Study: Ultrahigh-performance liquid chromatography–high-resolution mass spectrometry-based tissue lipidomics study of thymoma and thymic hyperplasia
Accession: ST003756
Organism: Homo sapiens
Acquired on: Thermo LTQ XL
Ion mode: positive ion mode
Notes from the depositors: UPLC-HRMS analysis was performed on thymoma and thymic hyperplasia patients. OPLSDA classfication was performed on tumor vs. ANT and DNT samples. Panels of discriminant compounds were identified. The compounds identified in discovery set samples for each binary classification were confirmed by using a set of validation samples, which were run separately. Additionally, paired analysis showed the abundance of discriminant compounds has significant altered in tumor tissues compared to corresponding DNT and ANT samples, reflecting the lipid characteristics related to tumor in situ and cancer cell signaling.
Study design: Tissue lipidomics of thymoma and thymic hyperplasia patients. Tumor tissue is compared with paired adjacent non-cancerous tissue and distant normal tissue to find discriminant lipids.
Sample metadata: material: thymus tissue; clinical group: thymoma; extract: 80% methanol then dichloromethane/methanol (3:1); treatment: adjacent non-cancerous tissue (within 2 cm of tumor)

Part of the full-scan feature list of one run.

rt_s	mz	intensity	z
963	678.672	4.5e3	1
963	1124.902	3.8e3	-
963	882.735	3.4e3	-
963	139.049	3.4e3	-
964	976.850	4.1e3	1
964	307.054	3.7e3	-
964	853.764	3.3e3	-
964	650.678	3.2e3	-
964	1002.865	3.2e3	-
965	104.982	7.9e3	-
965	934.839	5.2e3	1
965	916.820	4.6e3	-
965	782.710	4.0e3	-
965	873.748	3.2e3	-
965	874.782	3.1e3	-
965	883.776	3.1e3	-
965	900.796	3.1e3	-
966	324.216	6.5e4	-
966	870.753	6.4e4	1
966	726.658	1.7e4	-
966	921.749	9.6e3	1
966	847.676	4.2e3	-
967	752.674	6.3e4	1
967	908.747	1.0e4	1
967	971.844	9.3e3	-
967	906.809	8.9e3	1
967	758.635	3.4e3	-
968	880.715	1.5e4	1
968	102.533	7.8e3	-
968	915.681	4.4e3	-
968	893.743	3.2e3	-
968	710.663	3.2e3	-
969	1022.357	1.2e4	1
969	899.706	9.4e3	1
969	900.768	5.0e3	-
970	1156.343	5.5e4	-
970	125.482	4.1e4	-
970	125.593	3.9e4	-
970	125.370	3.6e4	-
970	125.704	2.1e4	-
970	1179.322	9.6e3	1
970	958.838	4.8e3	-
970	1129.277	4.6e3	-
970	885.754	4.1e3	-
971	103.122	3.1e4	-
971	198.705	7.1e3	-
971	856.719	7.0e3	1
971	808.726	5.9e3	-
971	162.148	4.1e3	-
971	166.086	4.0e3	-
971	1170.337	3.1e3	-
972	830.720	1.9e4	1
972	948.856	1.6e4	1
972	932.825	1.1e4	1
972	910.768	3.0e3	1
973	922.841	1.0e4	1
973	895.812	7.6e3	-
973	899.771	4.9e3	-
973	680.689	3.8e3	1
973	174.127	3.4e3	-
973	802.762	3.0e3	-
974	779.693	3.5e4	-
974	325.219	1.0e4	-
974	1126.917	4.9e3	-
974	1152.935	4.8e3	1
974	834.738	3.9e3	-
974	783.644	3.1e3	-
975	804.705	5.2e4	1
975	884.770	8.5e3	1
975	964.850	7.3e3	1
975	158.964	6.1e3	-
975	910.783	5.5e3	-
975	1180.965	4.2e3	1
975	724.715	4.1e3	-
976	856.736	1.5e4	1
976	882.752	9.6e3	1
976	897.750	3.9e3	-
977	771.645	1.0e4	1
977	870.734	7.3e3	-
977	745.629	3.4e3	-
977	787.619	3.0e3	-
978	920.767	3.9e4	1
978	948.799	1.6e4	1
978	813.634	5.3e3	-
978	1164.934	4.5e3	1
978	173.201	4.5e3	-
978	118.122	4.0e3	-
980	823.675	1.5e4	1
980	388.340	5.0e3	-
980	976.814	3.6e3	1
981	797.660	1.6e4	1
981	839.649	7.5e3	-
981	748.716	4.1e3	-
981	903.815	3.0e3	-
982	104.106	2.4e4	-
982	865.666	9.4e3	1
982	724.679	5.1e3	1
982	1138.919	4.9e3	1
982	901.807	4.9e3	-
982	198.715	4.8e3	-
